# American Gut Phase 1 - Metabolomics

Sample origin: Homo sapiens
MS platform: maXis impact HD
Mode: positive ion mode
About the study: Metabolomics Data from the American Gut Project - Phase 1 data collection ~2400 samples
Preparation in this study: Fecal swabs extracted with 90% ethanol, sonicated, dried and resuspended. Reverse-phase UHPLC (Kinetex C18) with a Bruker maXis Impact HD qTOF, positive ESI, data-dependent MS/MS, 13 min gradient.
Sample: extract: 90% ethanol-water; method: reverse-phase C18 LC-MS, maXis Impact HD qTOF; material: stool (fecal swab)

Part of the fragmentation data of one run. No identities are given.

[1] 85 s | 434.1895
98.0970(0.091)
127.0873(0.077)
155.1169(0.040)
156.0484(0.049)
169.0963(0.106)
170.0956(0.038)
179.0324(0.064)
201.0677(0.098)
212.0729(0.043)
219.0662(0.040)
231.8698(0.042)
244.0264(0.042)
255.0159(0.064)
257.1952(0.040)
257.9618(0.040)
266.1008(0.042)
268.1921(0.057)
270.1063(0.053)
271.1511(0.053)
275.0888(0.077)
276.0937(0.042)
278.1413(0.053)
282.2060(0.051)
289.1706(0.038)
298.0390(0.062)
302.9754(0.042)
306.1069(0.049)
317.1068(0.047)
323.1508(0.042)
349.1548(0.057)
375.1508(0.049)
375.1773(0.053)
384.1805(0.043)
407.0492(0.060)
424.2034(0.076)
434.1889(1.000)

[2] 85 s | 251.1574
81.0447(0.049)
86.0975(0.203)
93.0426(0.057)
104.1121(0.067)
110.0715(1.000)
111.0653(0.092)
123.0525(0.062)
135.0602(0.094)
136.0427(0.057)
138.0649(0.049)
140.0725(0.087)
160.9798(0.047)
166.0609(0.146)
171.0985(0.067)
175.1049(0.074)
178.0792(0.067)
178.1344(0.203)
179.1440(0.045)
204.9836(0.062)
223.1553(0.285)
234.1276(0.057)
249.1241(0.045)

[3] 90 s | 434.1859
116.9852(0.037)
125.0166(0.027)
127.0846(0.043)
156.0793(0.031)
158.0787(0.027)
159.0592(0.028)
161.0207(0.028)
169.0995(0.069)
170.1003(0.063)
176.1214(0.036)
177.1249(0.041)
183.1108(0.027)
194.9395(0.034)
199.0712(0.028)
201.0630(0.071)
216.0471(0.028)
226.1580(0.052)
232.1042(0.026)
257.2048(0.057)
265.0838(0.029)
277.1249(0.042)
289.0607(0.029)
291.1786(0.030)
304.0990(0.029)
305.1168(0.026)
305.1487(0.028)
331.0309(0.026)
334.0420(0.026)
353.0780(0.028)
371.2290(0.046)
388.1915(0.035)
389.1562(0.032)
392.1818(0.046)
416.1825(0.057)
432.2091(0.030)
434.1891(1.000)

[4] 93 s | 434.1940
127.0934(0.024)
159.0471(0.024)
169.0966(0.136)
175.0766(0.020)
201.0653(0.049)
240.1645(0.019)
241.1721(0.029)
242.1735(0.017)
253.1122(0.017)
257.1911(0.021)
263.8767(0.018)
273.9556(0.020)
274.1083(0.027)
274.1555(0.021)
275.0924(0.023)
277.1258(0.071)
289.1693(0.021)
291.0907(0.028)
301.1700(0.019)
314.0099(0.018)
321.1450(0.017)
345.9590(0.018)
347.1541(0.021)
358.2390(0.017)
389.1653(0.017)
392.1267(0.026)
392.1831(0.017)
396.1956(0.020)
409.9568(0.017)
416.1636(0.041)
417.1658(0.066)
418.1775(0.029)
422.0533(0.021)
431.2069(0.019)
432.2551(0.020)
434.1908(1.000)

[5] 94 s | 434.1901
110.0983(0.017)
112.0382(0.013)
112.0993(0.015)
127.0853(0.044)
136.9371(0.018)
137.1345(0.018)
169.0957(0.100)
173.0785(0.016)
183.1158(0.030)
193.1006(0.014)
201.0694(0.039)
201.1198(0.014)
202.0960(0.014)
209.0546(0.013)
215.1444(0.024)
225.0255(0.013)
230.1312(0.015)
247.9292(0.013)
253.8126(0.022)
254.1783(0.016)
257.1981(0.018)
261.1326(0.022)
274.1588(0.019)
276.9606(0.016)
277.1324(0.051)
297.8271(0.019)
300.0540(0.014)
304.1226(0.019)
306.1354(0.015)
317.1988(0.014)
374.1787(0.014)
392.1772(0.046)
400.8924(0.024)
416.1801(0.027)
416.8242(0.014)
434.1909(1.000)

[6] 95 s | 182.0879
84.9627(0.139)
98.9747(0.114)
114.9841(0.133)
123.0425(0.190)
131.9716(0.133)
134.9505(0.203)
135.9440(0.152)
138.9552(0.152)
139.9609(0.139)
141.9609(1.000)
153.0725(0.152)
157.9477(0.152)
159.9715(0.361)
163.0772(0.190)
164.0851(0.158)
177.9890(0.108)

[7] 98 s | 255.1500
82.0656(0.043)
89.0590(0.034)
98.0537(0.044)
112.0872(0.046)
125.0711(0.094)
167.1203(0.117)
168.1222(0.032)
187.9884(0.031)
195.1142(0.360)
196.1156(0.049)
232.0282(0.032)
235.7413(0.046)
238.1194(1.000)
239.1264(0.063)
240.1187(0.051)

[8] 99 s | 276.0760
130.0867(1.000)
156.0760(0.481)
158.1230(0.500)
164.9962(0.365)
166.0950(0.577)
180.0823(0.404)
188.9856(0.423)
198.1633(0.365)
205.0990(0.346)
219.0398(0.596)
232.1167(0.442)
242.0406(0.404)
251.0743(0.558)
255.0238(0.462)
258.0707(0.654)
262.0135(0.385)
266.0742(0.558)

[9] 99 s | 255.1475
98.0642(0.060)
125.0712(0.100)
129.0716(0.073)
150.0502(0.060)
153.0681(0.058)
156.0786(0.076)
167.0183(0.076)
167.1213(0.126)
174.0199(0.063)
185.0786(0.100)
185.9380(0.063)
193.0989(0.084)
195.0804(0.042)
195.1124(0.567)
196.1160(0.055)
198.1161(0.084)
210.1065(0.066)
211.0977(0.055)
214.1492(0.097)
220.9199(0.087)
225.1288(0.097)
231.9417(0.076)
236.9428(0.050)
238.1186(1.000)
239.1202(0.231)
239.9808(0.050)
253.1214(0.045)

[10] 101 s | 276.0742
130.0364(0.627)
130.0670(0.431)
130.0854(0.490)
146.0147(0.588)
146.0636(0.353)
147.0780(1.000)
150.0595(0.510)
155.1192(0.510)
172.0965(0.412)
187.0855(0.314)
192.0365(0.451)
200.1050(0.706)
207.1185(0.667)
229.1386(0.490)
240.0917(0.686)
244.0242(0.471)
245.8712(0.549)
246.0641(0.471)
254.0333(0.412)
258.0572(0.333)
259.1121(0.627)
260.1504(0.510)
276.0738(0.843)

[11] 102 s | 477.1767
146.0176(0.090)
154.0483(0.036)
167.1181(0.051)
175.1469(0.040)
179.0401(0.057)
183.9895(0.059)
196.1091(0.051)
200.0629(0.084)
218.0720(0.086)
220.1215(0.053)
235.1053(0.040)
236.0745(0.040)
250.0610(0.050)
255.0794(0.040)
256.1414(0.048)
258.0632(0.050)
260.0694(0.048)
261.1660(0.048)
269.0136(0.061)
276.0735(0.389)
277.0453(0.046)
292.0511(0.040)
306.1541(0.061)
316.1513(0.057)
328.0662(0.061)
333.0782(0.042)
397.1027(0.051)
403.0580(0.048)
414.0391(0.061)
435.0801(0.048)
439.1911(0.042)
457.1417(0.040)
459.1856(0.061)
475.1516(0.048)
475.1837(0.044)
477.1724(1.000)

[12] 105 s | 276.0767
84.0430(0.287)
85.0481(0.278)
98.0379(0.261)
102.0912(0.244)
115.0518(0.191)
116.0396(0.217)
130.0815(0.209)
133.0302(0.226)
134.0563(0.244)
137.9980(0.200)
143.0324(0.287)
146.0140(0.226)
148.0627(0.244)
150.0412(0.226)
151.0583(0.313)
156.0061(0.235)
157.1360(0.209)
165.0357(0.244)
166.1015(0.261)
176.0227(0.296)
176.0737(0.244)
190.0468(0.183)
198.1138(0.183)
202.1048(0.209)
213.1533(0.217)
218.1077(0.191)
228.1006(0.191)
231.9322(0.330)
233.0914(0.400)
234.9920(0.226)
236.0794(0.226)
239.1084(0.226)
248.1174(0.287)
250.1148(0.191)
254.0319(0.200)
276.0785(1.000)

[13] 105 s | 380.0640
102.0112(0.111)
110.0718(0.053)
112.0810(0.114)
114.0254(0.085)
117.0780(0.073)
139.0187(0.226)
149.0110(0.047)
150.0529(0.070)
155.0380(0.369)
156.0448(0.639)
157.0443(0.088)
164.9921(0.082)
196.0446(0.059)
205.0212(1.000)
207.0173(0.091)
218.1085(0.100)
225.1271(0.053)
228.9587(0.085)
241.1033(0.059)
260.0540(0.073)
262.1500(0.059)
268.1312(0.059)
276.0745(0.067)
277.0843(0.085)
281.1541(0.056)
295.1701(0.114)
297.1116(0.062)
297.1374(0.126)
301.0818(0.062)
313.1087(0.067)
342.1658(0.056)
354.0382(0.053)
362.0471(0.053)
363.1179(0.056)
363.1690(0.070)
368.0818(0.106)

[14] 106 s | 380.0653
99.0420(0.085)
114.0284(0.064)
155.0383(0.497)
156.0519(0.103)
157.0483(0.072)
164.9941(0.056)
165.1044(0.046)
167.0401(0.064)
171.0376(0.064)
176.0413(0.079)
181.0000(0.062)
185.0902(0.067)
191.0309(0.059)
197.0905(0.054)
198.0862(0.051)
204.9016(0.054)
205.0205(1.000)
205.0517(0.097)
217.9496(0.049)
227.0745(0.041)
248.1158(0.056)
252.1084(0.056)
253.0671(0.056)
259.0864(0.087)
267.0877(0.054)
279.0821(0.067)
303.1000(0.077)
316.1901(0.049)
317.0733(0.054)
319.2237(0.044)
325.1633(0.067)
327.1694(0.051)
331.0969(0.067)
338.1951(0.059)
361.0953(0.069)
361.1486(0.054)

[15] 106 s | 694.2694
166.9760(0.037)
200.0489(0.065)
201.0665(0.053)
210.0504(0.053)
218.0756(0.107)
228.0467(0.054)
236.0848(0.053)
240.0598(0.073)
240.1017(0.037)
242.1078(0.042)
258.0757(0.107)
260.0510(0.048)
276.0807(0.440)
294.0870(0.237)
295.1055(0.067)
296.1038(0.051)
299.9678(0.040)
302.0662(0.042)
308.0272(0.040)
371.9276(0.048)
440.0952(0.039)
459.1599(0.090)
468.1775(0.050)
475.1594(0.228)
476.1694(0.042)
477.1768(1.000)
477.2358(0.039)
477.9908(0.039)
478.1778(0.386)
479.1469(0.065)
494.1472(0.037)
540.0150(0.037)
596.1238(0.045)
611.6268(0.057)
637.9507(0.039)
643.0765(0.057)

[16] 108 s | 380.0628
114.0221(0.085)
136.0403(0.048)
138.0099(0.072)
141.0176(0.041)
145.0152(0.041)
150.0008(0.041)
155.0377(0.438)
156.0137(0.037)
156.0432(0.300)
158.0445(0.038)
173.0512(0.046)
176.0480(0.038)
181.9299(0.043)
185.0730(0.037)
188.0995(0.056)
198.0961(0.054)
201.1225(0.040)
205.0217(1.000)
206.0205(0.104)
207.0155(0.051)
208.0270(0.056)
214.9310(0.040)
217.1175(0.038)
218.0678(0.035)
243.0951(0.038)
251.0034(0.038)
258.1458(0.041)
268.1266(0.041)
279.7130(0.048)
327.1574(0.041)
333.1856(0.046)
335.9896(0.062)
353.1974(0.049)
360.1810(0.037)
363.1706(0.041)
380.0611(0.075)

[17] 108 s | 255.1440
84.0821(0.027)
97.0798(0.033)
98.0588(0.025)
112.0879(0.020)
113.0683(0.017)
122.0957(0.023)
125.0698(0.047)
136.0810(0.027)
154.0702(0.027)
157.0813(0.039)
167.1164(0.111)
177.0672(0.029)
194.1253(0.023)
195.0809(0.035)
195.1135(0.579)
196.1174(0.072)
209.0934(0.039)
234.0009(0.023)
237.0778(0.019)
238.1184(1.000)
238.2248(0.057)
239.1107(0.095)
239.1552(0.032)
240.1274(0.038)
241.0361(0.032)
251.0366(0.022)
253.1151(0.022)
255.1432(0.091)

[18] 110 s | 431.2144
122.0713(0.202)
124.0874(0.073)
143.0828(0.067)
148.0853(0.086)
152.0823(0.162)
181.0726(0.080)
183.0757(0.110)
184.0508(0.116)
190.0986(0.076)
190.1369(0.092)
200.0871(0.067)
202.0557(0.073)
204.0945(0.076)
210.0825(0.080)
214.1206(0.086)
215.1412(0.080)
219.0699(0.089)
236.0992(0.067)
254.1184(0.187)
271.1554(0.076)
279.0039(0.095)
283.1113(0.080)
311.1720(0.232)
318.0811(0.092)
319.0069(0.070)
331.0374(0.086)
344.8939(0.080)
356.1425(0.083)
358.1382(0.101)
365.1801(0.101)
387.1856(0.080)
388.1931(0.070)
395.2072(0.116)
413.3000(0.089)
429.2001(0.193)
431.2123(1.000)

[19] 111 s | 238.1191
98.0630(0.068)
107.0528(0.054)
125.0719(0.092)
128.0607(0.045)
130.0477(0.054)
132.1008(0.040)
133.0852(0.028)
146.0267(0.060)
146.0573(0.048)
152.9896(0.026)
159.0256(0.034)
160.9349(0.037)
164.0696(0.035)
167.1165(0.148)
168.1252(0.066)
172.0865(0.032)
176.1033(0.029)
193.0972(0.042)
195.1128(1.000)
196.1166(0.142)
200.0936(0.032)
210.1262(0.049)
212.0015(0.037)
212.0640(0.039)
213.9235(0.052)
222.0791(0.034)
222.1148(0.040)
230.0559(0.042)
238.1173(0.684)

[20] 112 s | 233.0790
114.0499(0.133)
118.9446(0.230)
143.9948(0.133)
146.0898(0.200)
163.0242(0.097)
174.0813(0.200)
181.0379(0.133)
186.1518(0.146)
205.0953(0.121)
209.0236(0.194)
210.9565(0.115)
228.9871(0.194)
231.0827(1.000)
233.0822(0.649)

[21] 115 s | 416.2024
128.0835(0.074)
136.0746(0.104)
154.0897(0.101)
168.0376(0.065)
172.0817(0.089)
172.1021(0.062)
183.0773(0.110)
190.0654(0.068)
194.1392(0.095)
195.0032(0.119)
196.0309(0.080)
208.1097(0.080)
223.1141(0.071)
223.1426(0.401)
224.1750(0.062)
235.0732(0.142)
246.1266(0.077)
266.1172(0.095)
270.1205(0.071)
285.1205(0.077)
304.1532(0.172)
310.1544(0.092)
310.9655(0.080)
317.1799(0.113)
318.1514(0.077)
356.9789(0.080)
359.2011(0.089)
380.1882(0.080)
397.1507(0.074)
398.1930(1.000)
401.1834(0.095)
405.8521(0.086)
408.1564(0.098)
414.1000(0.083)
414.1847(0.125)
416.2011(0.347)

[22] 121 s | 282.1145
86.1003(0.039)
110.0722(0.290)
111.1156(0.029)
115.0606(0.020)
116.0716(0.031)
120.0797(0.030)
122.0727(0.084)
123.0790(1.000)
124.0863(0.879)
125.0889(0.034)
128.0715(0.026)
132.0676(0.021)
132.1032(0.019)
136.0647(0.231)
137.0827(0.084)
138.0654(0.020)
139.0678(0.020)
154.0887(0.028)
158.1851(0.033)
162.0901(0.031)
177.0024(0.019)
186.1083(0.019)
192.0714(0.025)
202.0952(0.020)
205.1278(0.025)
213.0468(0.022)
216.0875(0.028)
221.1394(0.103)
223.1017(0.046)
248.1412(0.019)
249.1365(0.084)
253.1104(0.124)
254.1133(0.072)
255.1145(0.022)
258.1136(0.019)
282.1138(0.258)

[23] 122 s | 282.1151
81.0718(0.014)
82.0543(0.020)
86.0964(0.020)
91.1168(0.015)
93.0684(0.022)
110.0713(0.432)
111.0753(0.054)
119.0395(0.026)
122.0705(0.052)
123.0794(1.000)
124.0863(0.872)
125.0885(0.081)
136.0635(0.280)
137.0658(0.016)
139.0950(0.023)
144.0461(0.054)
161.0912(0.014)
169.0951(0.035)
175.1107(0.013)
201.1095(0.016)
204.1147(0.022)
206.0773(0.027)
221.1395(0.079)
222.1382(0.026)
223.1016(0.054)
248.0735(0.014)
249.1338(0.049)
250.1303(0.017)
253.1131(0.125)
254.1187(0.050)
255.1053(0.028)
256.1150(0.019)
264.1094(0.022)
265.1162(0.016)
267.1271(0.029)
282.1139(0.263)

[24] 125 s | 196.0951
84.0795(0.097)
90.0658(0.066)
97.0972(0.081)
118.9474(0.123)
120.9829(0.058)
129.1025(0.060)
136.0726(0.087)
137.1060(0.071)
140.0447(0.123)
151.0738(0.050)
152.0733(0.050)
153.1076(0.100)
158.0515(0.042)
179.0792(0.055)
184.0233(0.063)
185.1302(0.045)
196.0951(1.000)

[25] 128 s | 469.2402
84.0802(0.082)
95.0608(0.105)
148.0735(0.082)
153.1023(0.082)
167.0848(0.089)
177.0702(0.111)
184.1047(0.128)
188.0704(0.085)
201.1346(0.102)
205.0510(0.092)
209.0906(0.092)
209.1237(0.089)
230.1020(0.089)
270.1446(0.118)
276.0306(0.105)
277.1721(0.092)
283.0626(0.089)
301.1122(0.095)
303.0572(0.111)
307.0455(0.085)
324.3845(0.095)
325.1930(0.108)
330.1181(0.089)
333.1187(0.125)
346.0815(0.098)
377.1286(0.089)
405.1036(0.098)
405.1544(0.121)
442.2490(0.213)
449.1964(0.125)
449.9623(0.138)
452.1867(0.229)
453.2043(0.102)
466.2383(0.105)
467.2237(0.207)
469.2399(1.000)

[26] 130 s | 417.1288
100.0745(0.074)
100.0956(0.103)
117.0778(0.094)
123.0750(0.074)
124.0873(0.090)
130.0869(0.097)
139.0966(0.094)
140.9950(0.090)
142.0943(0.110)
145.0872(0.126)
163.0910(0.145)
167.0935(0.106)
176.9447(0.074)
180.1009(0.081)
183.1091(0.094)
185.0896(0.084)
225.1247(0.081)
229.1581(0.084)
249.1399(0.103)
253.1082(0.087)
258.0830(0.126)
261.1510(0.106)
272.0276(0.110)
281.1024(0.264)
286.1331(0.084)
302.1753(0.216)
304.1338(0.081)
337.0171(0.090)
338.1713(0.077)
386.0960(0.077)
389.2100(0.110)
397.1837(0.090)
414.9026(0.103)
415.1744(0.087)
415.2270(0.281)
417.1258(1.000)

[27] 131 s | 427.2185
110.0726(0.030)
128.0679(0.029)
142.0545(0.028)
162.0990(0.024)
163.0807(0.060)
178.0878(0.023)
188.0832(0.020)
190.1008(0.040)
200.0947(0.023)
208.1078(0.065)
224.1001(0.019)
229.1150(0.019)
238.1131(0.039)
246.1281(0.041)
252.1099(0.033)
262.0540(0.024)
264.1349(0.051)
266.1157(0.066)
274.1205(0.020)
281.1167(0.025)
282.1221(0.019)
292.1316(0.071)
293.1329(0.028)
310.1405(0.187)
311.1470(0.045)
312.1413(0.024)
318.6603(0.023)
319.2172(0.020)
326.1664(0.029)
340.1381(0.020)
353.1920(0.022)
383.2060(0.019)
423.7836(0.021)
425.2202(0.045)
425.2759(0.032)
427.2204(1.000)

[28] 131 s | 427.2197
110.0704(0.030)
125.1052(0.016)
163.0865(0.018)
165.1406(0.026)
167.0927(0.030)
181.0990(0.033)
188.0850(0.026)
208.1076(0.024)
219.0836(0.018)
230.7496(0.023)
233.1175(0.034)
238.1191(0.036)
238.1634(0.018)
241.1157(0.017)
246.1174(0.018)
252.0953(0.019)
262.1426(0.025)
264.1297(0.034)
266.1179(0.055)
267.1133(0.019)
272.1671(0.021)
281.1194(0.031)
302.9955(0.018)
308.1455(0.020)
310.1361(0.171)
311.1393(0.023)
312.1619(0.031)
326.1700(0.023)
353.1785(0.026)
391.2065(0.020)
411.1871(0.026)
414.1666(0.017)
425.1611(0.043)
425.2006(0.044)
425.2392(0.020)
427.2205(1.000)

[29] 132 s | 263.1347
81.0432(0.020)
82.0651(0.018)
83.0603(0.017)
84.0449(0.035)
85.0259(0.020)
86.0972(0.032)
91.0520(0.058)
102.0544(0.030)
113.0173(0.021)
120.0565(0.026)
120.0831(0.067)
130.0659(0.074)
131.0551(0.024)
132.0822(0.030)
132.1015(0.095)
144.0486(0.019)
150.1299(0.025)
151.0775(0.025)
156.0726(0.017)
157.0337(0.017)
162.0777(0.017)
170.0892(0.019)
175.0874(0.125)
176.0928(0.033)
181.0894(0.020)
188.0733(0.030)
203.0338(0.022)
203.0840(0.185)
214.0500(0.022)
245.0649(0.022)
245.0922(0.305)
246.0921(0.051)
247.1002(0.026)
256.0838(0.038)
261.1304(1.000)
263.1357(0.296)

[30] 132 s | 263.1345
86.0979(0.014)
91.0553(0.012)
120.0801(0.014)
130.0662(0.011)
132.1006(0.029)
143.0545(0.012)
147.0904(0.010)
157.0750(0.015)
162.0925(0.012)
175.0862(0.070)
203.0823(0.087)
224.0668(0.011)
245.0914(0.291)
246.0946(0.045)
247.0892(0.013)
250.0915(0.011)
261.1301(1.000)
263.1360(0.264)

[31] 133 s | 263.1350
86.0957(0.037)
130.0650(0.028)
157.0771(0.018)
175.0882(0.057)
202.0831(0.011)
203.0802(0.090)
204.0839(0.013)
228.0653(0.013)
238.1704(0.012)
245.0921(0.211)
246.0983(0.024)
261.0647(0.012)
261.1311(1.000)
263.1363(0.430)

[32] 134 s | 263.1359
84.9588(0.018)
91.0552(0.018)
95.0622(0.017)
99.9861(0.018)
120.0818(0.062)
123.0842(0.018)
126.0684(0.021)
128.0725(0.021)
137.0480(0.021)
148.1123(0.018)
157.0808(0.016)
163.0782(0.028)
166.1227(0.020)
175.0880(0.028)
179.0886(0.017)
182.0811(0.020)
188.9993(0.015)
189.0707(0.017)
193.0670(0.016)
201.1057(0.023)
202.0852(0.028)
203.0822(0.049)
206.0519(0.016)
218.1057(0.016)
233.1381(0.016)
235.1049(0.015)
237.0764(0.026)
240.1368(0.018)
241.0453(0.017)
245.0932(0.089)
253.1169(0.018)
254.1145(0.017)
256.1267(0.019)
260.2188(0.023)
261.1310(1.000)
263.1375(0.342)

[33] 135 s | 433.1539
86.0612(0.012)
110.0716(0.258)
111.0781(0.029)
116.0680(0.017)
122.0721(0.024)
123.0435(0.020)
123.0789(0.315)
124.0864(0.333)
125.0913(0.059)
132.0578(0.013)
139.0996(0.015)
147.0661(0.013)
159.0109(0.016)
166.0886(0.011)
191.1279(0.012)
215.0150(0.016)
221.1408(0.049)
223.0998(0.023)
253.1110(0.119)
254.1152(0.032)
255.1128(0.020)
263.0980(0.016)
264.1015(0.016)
281.1075(0.037)
282.1169(0.116)
283.1212(0.023)
285.1057(0.015)
304.1404(0.017)
314.0880(0.020)
322.1654(0.015)
356.2625(0.016)
363.2320(0.012)
390.0484(0.013)
431.1062(0.146)
431.2246(0.036)
433.1538(1.000)

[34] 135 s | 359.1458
84.0811(0.028)
126.0551(0.042)
130.0866(0.069)
134.0946(0.086)
149.0329(0.033)
159.0921(0.036)
159.1112(0.034)
160.0756(0.063)
176.0716(0.075)
178.0853(0.058)
194.9980(0.028)
195.1127(0.032)
201.0911(0.026)
203.0825(0.437)
204.0829(0.031)
209.0930(0.036)
218.1409(0.026)
221.0932(0.028)
223.1100(0.193)
224.1068(0.031)
227.1429(0.026)
231.0726(0.028)
239.0075(0.027)
241.1180(0.346)
242.1207(0.045)
249.0879(1.000)
250.0889(0.161)
267.0994(0.324)
268.1001(0.039)
313.0549(0.026)
313.1433(0.037)
329.6667(0.027)
341.1269(0.051)
342.1375(0.034)
357.2129(0.044)
359.1463(0.272)

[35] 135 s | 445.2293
86.0652(0.113)
122.0704(0.130)
133.0725(0.069)
142.0888(0.091)
145.0638(0.079)
147.1192(0.089)
171.1147(0.209)
180.0758(0.116)
182.0821(0.076)
193.0568(0.067)
199.1084(0.209)
222.0823(0.086)
230.1385(0.069)
248.0250(0.079)
256.1286(0.133)
263.0645(0.103)
269.0994(0.084)
272.1414(0.071)
277.1570(0.069)
278.1033(0.108)
285.1231(0.111)
293.1141(0.099)
314.1714(0.121)
321.1299(0.081)
328.1169(0.079)
328.1499(0.140)
330.1411(0.076)
344.1786(0.160)
345.0098(0.079)
427.1507(0.091)
428.0331(0.076)
428.1982(0.126)
430.1191(0.069)
443.1643(0.106)
443.2489(0.101)
445.2278(1.000)

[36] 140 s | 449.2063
101.1099(0.049)
104.0532(0.042)
110.1059(0.064)
120.0794(0.148)
129.1030(0.133)
130.0900(0.057)
132.0631(0.069)
134.0728(0.045)
137.0297(0.046)
143.0837(0.061)
144.0695(0.090)
147.1116(0.102)
150.0581(0.067)
183.0757(0.102)
197.0985(0.054)
198.1109(0.043)
209.0868(0.049)
210.1241(0.078)
221.1044(0.045)
245.0947(0.049)
246.0361(0.057)
246.0988(0.045)
254.1503(0.184)
257.0880(0.045)
263.0475(0.049)
272.1615(0.343)
273.1121(0.072)
314.0906(0.043)
330.1687(0.046)
381.0244(0.049)
387.1525(0.046)
407.1814(0.079)
420.1144(0.049)
439.6905(0.043)
447.1215(0.282)
449.2063(1.000)

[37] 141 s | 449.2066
84.0814(0.212)
121.0864(0.074)
125.0604(0.077)
132.1062(0.093)
133.0299(0.072)
134.0786(0.098)
142.0658(0.085)
147.1155(0.133)
148.1135(0.088)
156.1001(0.077)
172.0899(0.088)
177.0884(0.090)
212.0613(0.085)
213.1205(0.074)
228.0728(0.072)
231.1228(0.082)
234.1240(0.074)
255.9600(0.106)
258.0957(0.082)
272.1482(0.138)
275.0972(0.106)
279.1211(0.098)
281.1096(0.125)
300.1051(0.090)
336.1395(0.082)
351.7228(0.088)
360.6886(0.093)
367.6866(0.106)
381.8495(0.077)
382.1261(0.088)
385.1746(0.080)
405.1761(0.109)
435.0962(0.074)
447.1259(0.125)
447.2233(0.225)
449.2050(1.000)

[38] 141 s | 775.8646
92.0693(0.132)
301.9311(0.268)
343.9768(0.122)
370.9863(0.117)
374.9843(0.278)
411.8317(0.148)
413.8170(0.177)
422.8557(0.120)
451.8251(0.242)
454.8385(0.139)
510.8705(0.206)
513.8897(0.112)
524.8812(0.146)
526.8934(0.112)
528.8746(0.244)
533.2882(0.129)
547.8777(0.134)
579.7561(0.117)
626.7800(0.144)
634.7716(0.234)
634.8075(0.115)
648.3729(0.146)
652.7888(0.330)
721.3377(0.172)
729.8427(0.122)
736.8627(0.352)
743.8545(0.239)
745.8455(0.160)
748.8498(0.191)
757.8536(0.710)
758.3588(0.399)
758.8536(0.144)
766.8638(1.000)
767.3659(0.182)
772.4500(0.158)
775.8635(0.756)

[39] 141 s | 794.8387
155.9980(0.089)
219.0088(0.086)
254.0871(0.097)
258.9526(0.109)
298.9713(0.109)
313.1128(0.089)
333.9627(0.089)
411.8232(0.115)
422.8559(0.112)
423.8398(0.092)
426.8435(0.092)
430.4893(0.089)
434.0028(0.092)
472.9501(0.097)
511.5830(0.097)
528.8790(0.172)
535.7669(0.089)
542.8288(0.109)
551.7063(0.100)
554.8276(0.103)
569.3652(0.100)
601.8782(0.092)
626.7822(0.126)
648.0894(0.095)
652.7927(0.436)
653.7998(0.181)
656.7807(0.129)
672.3481(0.100)
721.9079(0.100)
730.8762(0.269)
731.3755(0.146)
743.8580(0.097)
743.8929(0.095)
783.3951(0.129)
786.8474(0.163)
794.8358(1.000)

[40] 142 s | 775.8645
92.0708(0.221)
301.9298(0.152)
327.9063(0.089)
356.9747(0.081)
374.9919(0.080)
413.8133(0.131)
422.8456(0.086)
451.8244(0.165)
454.8448(0.077)
469.8378(0.077)
510.8612(0.311)
511.8730(0.080)
512.8871(0.096)
528.8798(0.168)
579.7423(0.101)
583.9134(0.080)
634.7851(0.144)
652.7883(0.332)
656.7845(0.109)
712.3275(0.094)
725.8444(0.089)
729.8345(0.166)
730.3311(0.102)
736.8423(0.147)
737.3563(0.087)
743.8541(0.131)
745.8564(0.206)
748.8510(0.153)
754.8563(0.102)
757.8553(1.000)
758.3598(0.400)
766.8552(0.934)
767.3616(0.334)
767.8718(0.120)
772.4335(0.085)
775.8624(0.469)
